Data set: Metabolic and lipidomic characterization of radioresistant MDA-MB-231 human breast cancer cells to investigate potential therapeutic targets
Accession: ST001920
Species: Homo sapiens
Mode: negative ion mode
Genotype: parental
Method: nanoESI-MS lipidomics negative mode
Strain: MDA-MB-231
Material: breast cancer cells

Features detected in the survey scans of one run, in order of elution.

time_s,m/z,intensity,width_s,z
63,595.0,4.9e3,3,-
63,861.7,4.2e3,4,1
63,595.8,4.2e3,2,-
63,511.5,3.9e3,3,-
63,762.5,3.1e3,4,-
63,758.8,2.9e3,1,-
63,777.5,2.8e3,4,-
63,745.7,2.4e3,4,-
63,568.1,6.2e3,5,-
63,616.1,5.6e3,7,-
63,808.2,5.4e3,5,-
63,567.4,5.3e3,3,-
63,784.0,4.5e3,8,-
63,791.4,3.5e3,9,-
63,1062.4,3.1e3,9,-
63,1063.1,3.0e3,15,1
63,883.5,2.7e3,5,-
64,838.7,2.8e3,2,-
64,548.9,2.8e3,8,-
64,733.7,2.5e3,4,-
64,512.4,2.4e3,2,-
64,578.0,5.1e3,6,-
64,888.5,4.0e3,5,1
64,540.1,3.8e3,5,-
64,834.3,3.7e3,5,-
64,776.5,3.7e3,7,-
64,1063.9,2.7e3,4,-
64,809.2,5.0e3,19,1
64,612.1,4.8e3,17,-
64,809.1,3.6e3,1,-
64,576.2,3.2e3,2,-
64,640.0,2.7e3,3,-
64,1042.6,2.6e3,3,-
64,750.6,2.5e3,4,-
64,630.1,2.5e3,4,-
64,577.0,2.4e3,7,-
64,819.5,4.1e3,5,1
64,551.2,4.1e3,7,-
64,615.0,3.6e3,5,-
64,508.3,3.2e3,2,-
64,633.0,3.1e3,2,-
64,1038.9,3.0e3,7,1
64,613.5,2.6e3,2,-
64,885.0,2.5e3,1,-
64,759.4,5.4e3,5,-
64,592.1,4.5e3,6,-
64,751.6,2.6e3,2,-
64,512.1,2.5e3,7,-
64,772.5,2.4e3,4,-
64,863.6,5.2e3,2,-
64,510.6,5.1e3,1,-
64,560.1,4.4e3,1,-
64,592.3,4.1e3,3,-
64,774.5,3.3e3,2,-
64,552.1,3.1e3,6,-
64,1037.7,2.6e3,3,-
64,626.3,2.5e3,4,-
64,778.5,2.5e3,14,1
64,1014.5,2.4e3,8,1
64,831.6,3.6e3,12,-
64,832.3,2.7e3,3,-
64,511.1,6.6e3,4,-
64,538.0,6.0e3,3,-
64,818.7,4.8e3,1,-
64,1062.7,3.9e3,2,-
64,888.6,3.8e3,6,-
64,600.1,3.4e3,11,-
64,632.5,2.7e3,4,-
64,569.2,2.6e3,7,-
64,984.7,2.5e3,1,-
64,867.2,2.4e3,1,-
64,648.2,2.4e3,6,-
65,616.3,4.7e3,3,-
65,591.5,3.1e3,6,-
65,583.5,5.6e3,2,-
65,616.1,5.5e3,7,-
65,805.7,3.5e3,16,-
65,632.8,3.1e3,3,-
65,580.8,3.0e3,6,-
65,837.7,3.0e3,6,-
65,1013.5,2.7e3,5,-
65,838.5,2.6e3,7,-
65,821.7,2.4e3,1,-
65,818.5,6.0e3,6,-
65,556.5,3.7e3,5,-
65,845.4,2.6e3,4,-
65,534.2,4.4e3,8,-
65,758.5,3.4e3,1,-
65,840.4,2.4e3,3,-
65,597.2,3.6e3,2,-
65,748.6,5.6e3,6,-
65,718.6,4.2e3,2,-
65,818.1,3.5e3,2,-
65,809.3,2.7e3,1,-
65,804.5,2.7e3,4,-
65,777.6,2.4e3,5,1
65,1040.6,3.9e3,5,1
65,615.1,3.8e3,6,-
65,722.6,2.9e3,6,-
65,1041.0,2.8e3,5,1
